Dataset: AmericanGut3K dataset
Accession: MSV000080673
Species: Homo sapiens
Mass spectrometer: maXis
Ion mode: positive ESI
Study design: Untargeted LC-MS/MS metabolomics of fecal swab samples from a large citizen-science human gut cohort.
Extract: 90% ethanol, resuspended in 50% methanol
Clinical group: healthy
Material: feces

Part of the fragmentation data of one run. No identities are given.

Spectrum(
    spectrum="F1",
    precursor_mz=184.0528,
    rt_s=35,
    mz=[166.0483,148.0384,159.9663,141.9577,167.0524,97.9668],
    abundance=[1.000,0.502,0.063,0.057,0.043,0.031]
)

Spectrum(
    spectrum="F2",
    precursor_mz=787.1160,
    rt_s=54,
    mz=[622.0316,623.0292,540.0082,248.9220,247.9320,393.9736,622.7061,212.9166,167.0968,312.9535,477.9625,290.9256,316.9616,464.3451,332.9388,425.0854],
    abundance=[1.000,0.143,0.119,0.054,0.049,0.044,0.039,0.035,0.033,0.032,0.032,0.031,0.031,0.031,0.030,0.030]
)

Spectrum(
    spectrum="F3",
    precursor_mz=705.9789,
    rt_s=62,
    mz=[644.0098,705.9822,602.0101,204.0712,643.9037,215.0007,644.0775,644.9983,84.9559,402.8441,458.0274,86.0938,437.9758,646.0411,309.9457,403.9761,436.0436,678.0268,690.0563,704.0146,352.0279,375.0356],
    abundance=[1.000,0.241,0.099,0.096,0.094,0.085,0.076,0.076,0.071,0.068,0.068,0.062,0.062,0.062,0.059,0.059,0.059,0.059,0.057,0.051,0.048,0.048]
)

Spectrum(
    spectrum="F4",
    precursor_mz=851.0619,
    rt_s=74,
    mz=[230.0430,230.0117,230.1705,404.4731,371.9421,603.2753,644.0244,571.5447,231.0818,494.0150,602.7438,380.2036,233.1409,451.0449,584.9463,768.9259,128.0506,129.0492,431.0401,526.4661,791.4986,823.9557],
    abundance=[1.000,0.184,0.164,0.148,0.121,0.105,0.098,0.095,0.092,0.092,0.092,0.089,0.082,0.082,0.082,0.082,0.079,0.079,0.079,0.079,0.079,0.075]
)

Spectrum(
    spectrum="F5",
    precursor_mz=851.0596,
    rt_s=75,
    mz=[230.0397,233.1512,469.8428,226.1442,229.1440,137.0155,254.0331,748.2452,231.0370,681.4898,318.9545,458.0089,628.9835,231.0800,175.0228,573.9905,603.1826,187.1455,677.8285,738.9177,806.7656,497.9108],
    abundance=[1.000,0.117,0.117,0.109,0.095,0.092,0.092,0.084,0.075,0.072,0.067,0.067,0.067,0.064,0.061,0.061,0.061,0.059,0.059,0.059,0.059,0.053]
)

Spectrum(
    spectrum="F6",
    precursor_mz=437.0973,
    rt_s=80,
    mz=[230.0425,231.0456,342.2059,229.9886,365.9803,173.1268,391.9765,276.0741,198.9779,220.1170,250.0213,435.0400,314.1293,351.0310,361.9818],
    abundance=[1.000,0.339,0.110,0.096,0.087,0.084,0.075,0.072,0.064,0.064,0.061,0.061,0.055,0.055,0.055]
)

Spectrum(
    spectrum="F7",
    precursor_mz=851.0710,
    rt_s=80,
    mz=[230.0402,192.0064,233.1450,622.0330,535.9193,786.7039,279.0321,515.7698,743.5681,588.9156,231.0513,398.9600,437.9468,229.1586,589.9263,665.7872,477.3871,536.0770,214.8795,349.9945,463.9789,612.9604],
    abundance=[1.000,0.161,0.161,0.118,0.091,0.086,0.078,0.078,0.072,0.070,0.067,0.067,0.064,0.056,0.056,0.056,0.054,0.054,0.051,0.051,0.051,0.048]
)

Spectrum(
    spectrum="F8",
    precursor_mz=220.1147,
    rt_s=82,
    mz=[220.1166,98.0219,137.0590,161.1304,124.0754,184.0997,132.0861,90.0511,85.0654,172.0412,203.1126,163.0204,139.0718,202.1030,147.1129,166.9411,172.9494],
    abundance=[1.000,0.152,0.102,0.100,0.091,0.091,0.086,0.080,0.078,0.078,0.078,0.072,0.069,0.064,0.061,0.058,0.053]
)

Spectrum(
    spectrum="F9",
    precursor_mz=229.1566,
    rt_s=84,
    mz=[229.1526,119.9513,209.9272,174.8066,217.0188,136.9491,163.9373,159.9647,120.9794,181.9335,204.9654,128.9543],
    abundance=[1.000,0.402,0.370,0.359,0.348,0.261,0.261,0.228,0.217,0.217,0.196,0.185]
)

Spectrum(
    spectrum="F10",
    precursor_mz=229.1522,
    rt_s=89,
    mz=[229.1482,163.9404,173.0776,118.9664,153.9601,171.0776,105.9369,114.9703,160.9700,186.9620,80.9487,212.9731,183.9183],
    abundance=[1.000,0.679,0.343,0.229,0.221,0.179,0.171,0.171,0.171,0.157,0.150,0.136,0.121]
)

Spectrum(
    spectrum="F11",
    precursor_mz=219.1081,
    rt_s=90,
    mz=[219.1066,217.0994,104.9806,132.9811,105.0308,176.9282,133.0147,195.9744,172.0220,158.9215],
    abundance=[1.000,0.515,0.358,0.316,0.263,0.242,0.232,0.210,0.189,0.179]
)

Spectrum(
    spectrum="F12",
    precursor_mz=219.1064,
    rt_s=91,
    mz=[217.1058,219.1061,187.0903,112.9898,196.9357,90.0550,100.0688,213.0034],
    abundance=[1.000,0.504,0.345,0.327,0.239,0.195,0.142,0.142]
)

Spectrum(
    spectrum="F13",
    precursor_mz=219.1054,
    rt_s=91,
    mz=[217.0998,219.1082,181.0396,134.9553,176.9352,148.0569,216.1588,211.9510,202.1025,194.9411],
    abundance=[1.000,0.589,0.254,0.212,0.192,0.164,0.164,0.151,0.137,0.110]
)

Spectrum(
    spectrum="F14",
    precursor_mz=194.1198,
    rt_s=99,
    mz=[133.0863,89.0581,159.1134,147.1755,151.9775,178.0677,147.0898,107.0655,170.9774,177.1174],
    abundance=[1.000,0.851,0.153,0.133,0.125,0.121,0.109,0.093,0.081,0.077]
)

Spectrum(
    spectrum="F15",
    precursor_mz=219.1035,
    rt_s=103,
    mz=[217.1005,155.1415,143.0652,143.9945,176.9283,177.0085,196.9423],
    abundance=[1.000,0.137,0.123,0.123,0.119,0.093,0.075]
)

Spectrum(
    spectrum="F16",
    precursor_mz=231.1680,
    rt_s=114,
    mz=[86.0952,231.1688,87.0969,185.1642,84.9612,184.1307,175.0850,128.9461,132.0996,198.9815,113.0575,132.0766],
    abundance=[1.000,0.630,0.081,0.050,0.044,0.041,0.035,0.034,0.034,0.033,0.032,0.031]
)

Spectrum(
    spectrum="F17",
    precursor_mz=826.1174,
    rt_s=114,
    mz=[622.0256,623.0267,540.0052,188.0708,205.0929,289.9450,292.9236,146.0640,585.9094,415.9864,558.0132,755.9675,505.0223,601.4938,206.1015,226.0186,621.9342,329.9572,624.0158,623.0748,745.0598,247.9296],
    abundance=[1.000,0.275,0.267,0.259,0.177,0.086,0.084,0.080,0.070,0.066,0.064,0.060,0.058,0.058,0.056,0.056,0.054,0.052,0.052,0.050,0.050,0.048]
)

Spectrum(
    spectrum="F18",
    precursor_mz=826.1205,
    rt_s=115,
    mz=[622.0269,188.0717,205.0974,623.0285,624.0358,206.0989,475.9940,540.0021,331.9601,269.9409,290.0115,339.2249,239.0257,352.9746,229.9820,385.0550,432.9771,458.0036,644.0067,763.0899,144.0774,291.9367],
    abundance=[1.000,0.245,0.192,0.155,0.094,0.090,0.086,0.082,0.061,0.053,0.045,0.045,0.043,0.043,0.042,0.042,0.042,0.042,0.042,0.042,0.039,0.038]
)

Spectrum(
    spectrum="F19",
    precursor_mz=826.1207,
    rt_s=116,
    mz=[622.0304,205.0955,623.0403,188.0666,558.0194,351.9493,475.9821,553.0902,206.0984,622.9905,395.9681,226.9186],
    abundance=[1.000,0.201,0.143,0.130,0.060,0.057,0.050,0.048,0.046,0.037,0.034,0.031]
)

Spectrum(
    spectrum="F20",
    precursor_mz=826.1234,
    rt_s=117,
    mz=[622.0291,205.0964,188.0685,540.0093,623.0238,455.9871,146.0567,397.7825,259.0945,274.9298,630.5807,457.0627,497.2493,170.0612,437.0500,218.9708,681.0903,289.0086,637.0046],
    abundance=[1.000,0.250,0.245,0.173,0.152,0.058,0.050,0.042,0.041,0.040,0.039,0.035,0.035,0.034,0.034,0.032,0.032,0.031,0.031]
)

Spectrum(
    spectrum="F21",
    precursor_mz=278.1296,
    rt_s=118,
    mz=[259.1138,136.0736,260.1189,116.0678,205.0977,207.1090,133.0995,119.0404,147.0496,177.1010,260.0801,137.0749,140.0676,150.0800,201.0439,235.1268,150.0290],
    abundance=[1.000,0.225,0.188,0.180,0.125,0.105,0.085,0.070,0.065,0.065,0.062,0.060,0.052,0.052,0.050,0.050,0.048]
)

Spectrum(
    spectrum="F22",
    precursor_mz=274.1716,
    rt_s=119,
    mz=[129.1021,228.1578,251.0778,115.0887,187.0690,260.2137,171.0433,86.0960,199.0036,250.0229,87.0400,184.9882,215.1010,257.0769,116.0683,259.1174,227.1643],
    abundance=[1.000,0.857,0.786,0.607,0.607,0.607,0.571,0.554,0.536,0.500,0.428,0.428,0.411,0.357,0.339,0.339,0.303]
)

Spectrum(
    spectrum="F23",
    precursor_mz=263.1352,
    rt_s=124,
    mz=[261.1293,263.1319,132.1004,246.1060,261.0914,94.0716],
    abundance=[1.000,0.217,0.057,0.051,0.044,0.033]
)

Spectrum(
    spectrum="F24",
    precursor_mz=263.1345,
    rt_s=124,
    mz=[261.1294,263.1343],
    abundance=[1.000,0.190]
)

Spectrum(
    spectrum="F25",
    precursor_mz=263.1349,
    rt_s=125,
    mz=[261.1298,263.1372],
    abundance=[1.000,0.313]
)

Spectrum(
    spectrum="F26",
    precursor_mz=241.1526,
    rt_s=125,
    mz=[89.0588,133.0833,134.0878,90.0616,178.1138,241.1523,239.1493,151.0935,152.0916,177.1092,148.0576,92.0642,170.9296,166.1124,123.0767,188.9338,110.0709,138.0923,195.1152,87.0410,159.0793,201.1844],
    abundance=[1.000,0.713,0.457,0.322,0.230,0.226,0.119,0.094,0.088,0.069,0.061,0.056,0.050,0.049,0.047,0.046,0.043,0.041,0.038,0.035,0.035,0.035]
)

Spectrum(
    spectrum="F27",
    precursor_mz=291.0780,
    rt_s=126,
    mz=[291.0801,289.0887,231.0796,177.0415,233.1006,232.0816,192.0076,161.0702,249.0290,190.1250,203.9912,163.1134,251.0790,115.0057,191.1828,136.0701,149.0561,150.9675,247.0824,86.0954,127.0921,247.0364],
    abundance=[1.000,0.851,0.155,0.139,0.078,0.076,0.069,0.065,0.063,0.057,0.055,0.053,0.053,0.051,0.051,0.049,0.049,0.047,0.047,0.045,0.041,0.041]
)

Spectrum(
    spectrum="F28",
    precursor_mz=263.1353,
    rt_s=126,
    mz=[261.1291,263.1318],
    abundance=[1.000,0.418]
)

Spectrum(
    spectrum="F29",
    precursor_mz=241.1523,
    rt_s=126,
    mz=[89.0577,133.0843,90.0608,134.0887,196.1266,239.1491,91.0639,241.1536,177.1086,178.1120,135.0883,195.1214,152.0952,113.0346,151.0977,178.0897,197.1232,85.1039,140.0870,87.0365,164.9827,129.1017],
    abundance=[1.000,0.819,0.764,0.643,0.357,0.318,0.224,0.192,0.183,0.144,0.128,0.110,0.103,0.076,0.076,0.071,0.069,0.059,0.059,0.057,0.055,0.050]
)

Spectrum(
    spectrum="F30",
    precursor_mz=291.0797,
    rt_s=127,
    mz=[289.0891,291.0796,177.0464,271.1485,100.9898,118.0189,223.0072,156.0792,163.0278,266.9212,203.0025,146.1092,213.0273,192.9115,286.9464,265.0900,188.0790,159.0724,195.0558,268.1419,203.0545,132.1015],
    abundance=[1.000,0.478,0.074,0.074,0.068,0.064,0.060,0.058,0.058,0.058,0.054,0.052,0.052,0.048,0.048,0.046,0.044,0.042,0.042,0.042,0.038,0.034]
)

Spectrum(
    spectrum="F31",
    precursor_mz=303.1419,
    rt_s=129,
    mz=[303.1427,301.0837,147.1237,192.8898,217.0819,162.9370,285.0206,231.0878,153.0941,248.1355,300.2678,184.0473,266.1106,240.1320,301.2219,204.9357,225.0458],
    abundance=[1.000,0.132,0.105,0.094,0.094,0.083,0.075,0.070,0.067,0.067,0.067,0.065,0.065,0.059,0.056,0.051,0.048]
)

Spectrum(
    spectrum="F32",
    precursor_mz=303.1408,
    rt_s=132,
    mz=[303.1395,92.0199,198.0496,205.0869,215.0923,273.0979,239.0402,272.0443,293.1072,174.1137,113.0597,116.9752,143.0859,284.1270,97.0717,227.1755,216.0485,231.0568,131.0008,191.1038,281.8772,244.1082],
    abundance=[1.000,0.118,0.106,0.106,0.098,0.098,0.089,0.089,0.089,0.086,0.080,0.080,0.075,0.063,0.060,0.060,0.057,0.057,0.055,0.055,0.055,0.052]
)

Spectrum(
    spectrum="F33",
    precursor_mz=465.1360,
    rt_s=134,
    mz=[465.1410,305.1506,239.0856,463.2741,136.0843,462.3058,230.1055,161.1356,445.2751,267.9774,133.0941,85.0616,428.7955,284.1711,116.0715,386.1677,397.1305,146.0652,271.1374,179.1795,424.8358,209.0627],
    abundance=[1.000,0.326,0.200,0.144,0.121,0.115,0.109,0.106,0.103,0.100,0.097,0.094,0.094,0.091,0.088,0.088,0.079,0.076,0.076,0.074,0.074,0.071]
)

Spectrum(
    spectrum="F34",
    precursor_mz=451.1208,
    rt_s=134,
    mz=[451.1206,147.1118,331.1619,373.1809,448.4048,201.9892,436.1307,120.0825,171.0591,182.1197,219.9040,399.9649,225.1035,409.9456,197.0477,247.1434,365.0896,407.0911,142.9380,215.0998,263.1573,278.0777],
    abundance=[1.000,0.115,0.101,0.101,0.085,0.076,0.074,0.071,0.071,0.065,0.065,0.065,0.060,0.060,0.058,0.058,0.058,0.058,0.055,0.055,0.055,0.055]
)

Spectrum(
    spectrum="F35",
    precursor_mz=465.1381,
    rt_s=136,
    mz=[465.1370,257.0881,229.0954,387.1361,239.1464,463.1760,119.0850,292.9708,297.1176,408.0928,243.1205,159.0838,426.1344,307.0770,241.0821,187.1174,265.0806,268.1220,187.0687,274.9607,463.1184,149.0055],
    abundance=[1.000,0.147,0.071,0.067,0.065,0.065,0.063,0.063,0.063,0.061,0.059,0.055,0.053,0.051,0.049,0.047,0.047,0.047,0.043,0.043,0.043,0.039]
)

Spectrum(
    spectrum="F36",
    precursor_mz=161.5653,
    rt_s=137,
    mz=[139.0508,148.0567,126.0436,145.0153,118.9989,123.0424,150.0063,145.0593,146.0143,124.9913,100.9883,135.0508,84.9595,113.0904,137.0143],
    abundance=[1.000,0.695,0.479,0.277,0.245,0.195,0.145,0.103,0.099,0.096,0.089,0.078,0.060,0.060,0.057]
)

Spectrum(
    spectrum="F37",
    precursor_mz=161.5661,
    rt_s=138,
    mz=[139.0509,148.0570,126.0431,117.0391,122.0406,104.0303,100.9911,139.9771,149.0575,127.0461,135.0462,89.0465,81.0705,138.0865,142.9962,143.0681,140.9889],
    abundance=[1.000,0.599,0.331,0.247,0.206,0.198,0.140,0.099,0.090,0.087,0.081,0.073,0.070,0.070,0.070,0.064,0.058]
)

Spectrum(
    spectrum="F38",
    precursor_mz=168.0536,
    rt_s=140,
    mz=[168.0549,139.0509,126.0423,148.0549,135.0479,142.0371,149.9622,147.0544,90.8974,146.0378,149.0201,79.0528,84.9594],
    abundance=[1.000,0.290,0.162,0.120,0.072,0.058,0.055,0.048,0.039,0.039,0.035,0.028,0.025]
)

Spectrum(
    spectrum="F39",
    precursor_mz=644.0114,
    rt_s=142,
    mz=[644.0113,641.0122,482.1401,452.1524,511.5673,177.1243,543.0231,554.0452,437.9926,455.9777,611.9206,464.7013,602.0594,107.0833,343.0580,349.9600,461.0890,441.0387,367.1289,641.5154,357.9911,439.9823],
    abundance=[1.000,0.227,0.123,0.120,0.114,0.107,0.104,0.101,0.095,0.095,0.095,0.091,0.091,0.088,0.085,0.082,0.082,0.079,0.076,0.076,0.073,0.073]
)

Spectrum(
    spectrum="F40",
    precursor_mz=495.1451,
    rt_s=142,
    mz=[495.1494,492.2028,493.2231,493.1660,493.1297,297.1353,375.2027,185.0083,411.1312,439.2345,283.1504,219.1080,262.9847,263.1519,196.0735,198.0550,143.9398,479.1815,218.0876,376.1813,395.2211,455.0837],
    abundance=[1.000,0.115,0.108,0.068,0.055,0.050,0.037,0.036,0.036,0.036,0.034,0.033,0.033,0.033,0.032,0.032,0.031,0.030,0.029,0.029,0.029,0.029]
)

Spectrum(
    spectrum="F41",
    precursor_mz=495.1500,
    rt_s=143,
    mz=[495.1464,493.2200,493.1683,375.1922,415.1939,175.1584,109.0621,346.7297,344.8660,377.2119,402.7773,172.0734,325.1346,327.1357,142.9423,437.1183,195.1371,492.1977,249.0671,253.0418,306.1797,417.1797],
    abundance=[1.000,0.091,0.066,0.065,0.059,0.037,0.030,0.030,0.027,0.025,0.025,0.024,0.024,0.024,0.023,0.023,0.022,0.022,0.021,0.021,0.021,0.021]
)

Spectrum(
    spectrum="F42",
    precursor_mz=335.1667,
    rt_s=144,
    mz=[335.1653,303.1411,316.1199,333.1169,120.0775,247.1421,208.0339,304.1436,152.0566,209.0538,291.1148,218.0677,201.0680,205.0677,216.1076,130.0600,281.1714,187.1443,333.2154,85.0764,188.0697,199.0605],
    abundance=[1.000,0.371,0.140,0.108,0.096,0.090,0.074,0.072,0.068,0.068,0.060,0.056,0.054,0.052,0.052,0.050,0.050,0.048,0.048,0.044,0.044,0.044]
)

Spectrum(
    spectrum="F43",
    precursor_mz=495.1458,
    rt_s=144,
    mz=[495.1481,493.2244,375.2009,493.1725,376.2018,467.8009,193.0425,319.1337,362.9774,155.0926,287.1471,103.0743,239.0791,215.1364,283.0467,275.1520,339.2231,388.0756,394.2114,413.1566,419.1945,462.2339],
    abundance=[1.000,0.172,0.122,0.082,0.035,0.035,0.034,0.030,0.030,0.028,0.028,0.027,0.027,0.026,0.026,0.025,0.023,0.023,0.023,0.022,0.022,0.022]
)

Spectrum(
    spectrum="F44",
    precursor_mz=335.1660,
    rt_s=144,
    mz=[335.1653,303.1390,120.0220,304.1391,132.0731,320.1938,333.1465,176.1414,200.0540,247.0441,175.0067,276.1106,185.1253,271.1448,146.0562,327.8484,231.0413,99.9862,148.0706,261.1432,327.7568,121.0849],
    abundance=[1.000,0.103,0.077,0.069,0.065,0.065,0.061,0.057,0.057,0.057,0.055,0.055,0.053,0.053,0.051,0.051,0.048,0.046,0.046,0.046,0.046,0.042]
)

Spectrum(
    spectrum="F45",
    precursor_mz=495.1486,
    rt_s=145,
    mz=[495.1465,493.2314,375.2000,493.1787,453.1983,142.9357,283.1085,195.0657,241.0651,303.0798,333.1089,493.5943,479.2245,173.1298,180.9458,243.1219,418.8123,259.1190,337.0662,376.2029,189.9923,454.0765],
    abundance=[1.000,0.171,0.114,0.075,0.055,0.050,0.041,0.039,0.037,0.037,0.036,0.036,0.034,0.032,0.031,0.030,0.030,0.028,0.028,0.028,0.026,0.026]
)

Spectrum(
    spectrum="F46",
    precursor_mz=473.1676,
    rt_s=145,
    mz=[393.2076,394.2165,303.1744,120.0829,392.1956,395.2174,406.9816,388.2646,187.0979,226.1200,325.1054,327.2008,386.8500,329.9671,357.2328,142.9494,344.7986,290.1402,179.0145,193.0112,395.1907,471.2243],
    abundance=[1.000,0.283,0.164,0.138,0.116,0.109,0.106,0.103,0.090,0.090,0.090,0.090,0.090,0.087,0.084,0.077,0.074,0.071,0.068,0.068,0.068,0.068]
)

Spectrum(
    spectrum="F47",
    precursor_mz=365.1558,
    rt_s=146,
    mz=[365.1577,363.1609,182.0805],
    abundance=[1.000,0.573,0.019]
)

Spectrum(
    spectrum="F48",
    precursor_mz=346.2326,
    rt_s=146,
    mz=[327.2005,89.0587,133.0852,328.2029,177.1106,329.2048,344.2255,134.0883,221.1374],
    abundance=[1.000,0.499,0.472,0.287,0.204,0.051,0.050,0.044,0.043]
)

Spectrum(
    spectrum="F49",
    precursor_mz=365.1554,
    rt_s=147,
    mz=[365.1561,363.1628,305.1595],
    abundance=[1.000,0.664,0.036]
)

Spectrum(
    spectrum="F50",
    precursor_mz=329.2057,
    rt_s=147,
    mz=[133.0849,89.0587,327.2002,177.1105,283.1742,239.1474,134.0876,221.1376,178.1151,90.0631,329.2061],
    abundance=[1.000,0.995,0.883,0.347,0.082,0.074,0.073,0.064,0.047,0.038,0.035]
)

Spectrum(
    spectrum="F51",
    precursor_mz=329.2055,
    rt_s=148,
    mz=[327.2005,133.0847,89.0589,177.1110,134.0878,283.1752,221.1373,239.1473,178.1152,329.2058,90.0631],
    abundance=[1.000,0.947,0.845,0.400,0.105,0.085,0.067,0.066,0.050,0.044,0.043]
)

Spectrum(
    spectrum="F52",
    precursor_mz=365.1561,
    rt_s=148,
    mz=[363.1616,365.1582,305.1573],
    abundance=[1.000,0.252,0.137]
)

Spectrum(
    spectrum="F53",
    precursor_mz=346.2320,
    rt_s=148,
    mz=[327.2001,133.0850,89.0590,328.2041,177.1114,344.2274,329.2063,221.1375,239.1482,134.0887,178.1147,283.1735],
    abundance=[1.000,0.429,0.417,0.273,0.170,0.061,0.053,0.049,0.044,0.038,0.033,0.032]
)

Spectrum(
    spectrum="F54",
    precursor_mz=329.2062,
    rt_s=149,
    mz=[89.0587,327.2002,133.0848,177.1108,134.0885,239.1466,283.1761,178.1138,221.1384,90.0627,329.2018,87.0418],
    abundance=[1.000,0.982,0.979,0.424,0.123,0.097,0.083,0.077,0.064,0.051,0.049,0.035]
)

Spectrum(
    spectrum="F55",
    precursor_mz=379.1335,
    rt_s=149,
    mz=[377.1404,379.1354,319.1335,277.0941,233.0682,207.0542,261.1239],
    abundance=[1.000,0.594,0.152,0.066,0.038,0.036,0.036]
)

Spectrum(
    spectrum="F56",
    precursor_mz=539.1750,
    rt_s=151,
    mz=[539.1722,419.2284,439.2419,537.2219,537.2565,437.2258,267.2234,441.5414,346.8441,168.0676,289.1512,424.9520,423.1788,459.4884,230.1138,338.0936,347.1700,419.0440,524.5170,211.9532,513.1241,239.0841],
    abundance=[1.000,0.114,0.054,0.054,0.050,0.041,0.040,0.040,0.039,0.038,0.038,0.036,0.030,0.030,0.029,0.029,0.029,0.029,0.029,0.028,0.028,0.027]
)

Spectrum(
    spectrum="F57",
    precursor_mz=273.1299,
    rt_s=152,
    mz=[273.1310,246.0542,228.0388,202.0555,99.0790,122.0931,248.0515,256.0456,229.0268,156.0774,255.1703,159.0219,203.0618,230.0600,112.0393,178.0953,133.0710,158.0738,189.0541,229.0502,155.0296,247.0542],
    abundance=[1.000,0.264,0.101,0.081,0.054,0.054,0.054,0.054,0.049,0.046,0.046,0.044,0.044,0.044,0.042,0.042,0.039,0.039,0.039,0.039,0.037,0.037]
)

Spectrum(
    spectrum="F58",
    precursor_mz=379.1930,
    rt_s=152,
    mz=[379.1933,377.1375,377.2151,182.0791,87.9907,228.1493,245.0748,297.0093,321.1601,209.1179,86.0954,261.1407,359.1345,130.0602,229.0787,131.9678,104.0565,136.0762,207.9747,345.0925,124.0725,161.0006],
    abundance=[1.000,0.732,0.154,0.134,0.111,0.105,0.097,0.097,0.097,0.094,0.091,0.088,0.088,0.085,0.085,0.083,0.080,0.080,0.080,0.077,0.074,0.074]
)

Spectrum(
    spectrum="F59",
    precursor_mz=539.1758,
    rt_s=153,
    mz=[539.1738,419.2233,523.2518,377.1418,422.7899,537.1989,537.2451,439.2406,253.1427,499.1084,101.0591,165.0514,246.0487,178.0622,421.2389,395.1061,265.1043,275.0772,285.1619,117.0229,133.0837,327.0556],
    abundance=[1.000,0.203,0.073,0.071,0.058,0.054,0.053,0.043,0.041,0.040,0.037,0.037,0.037,0.035,0.034,0.032,0.031,0.031,0.030,0.029,0.029,0.029]
)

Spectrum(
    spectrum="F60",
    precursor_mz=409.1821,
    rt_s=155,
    mz=[409.1833,407.1868,361.1524,277.1123],
    abundance=[1.000,0.612,0.036,0.020]
)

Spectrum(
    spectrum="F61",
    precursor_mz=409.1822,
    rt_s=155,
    mz=[409.1828,407.1889,349.1820,361.1552],
    abundance=[1.000,0.549,0.031,0.017]
)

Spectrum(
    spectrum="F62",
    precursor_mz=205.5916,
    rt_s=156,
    mz=[183.0769,161.0639,163.0280,139.0504,145.0164,126.0431,181.0376,184.0795,148.0596,149.0620,189.0392,151.1114,137.0117,152.0595,119.0869,140.0527,117.0384,157.0149,169.1100,162.9942,185.0712,187.0261],
    abundance=[1.000,0.645,0.460,0.281,0.185,0.168,0.148,0.140,0.111,0.083,0.072,0.052,0.050,0.050,0.049,0.049,0.047,0.044,0.044,0.042,0.041,0.038]
)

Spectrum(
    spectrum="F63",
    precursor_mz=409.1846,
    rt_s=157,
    mz=[407.1880,349.1823,409.1874],
    abundance=[1.000,0.123,0.108]
)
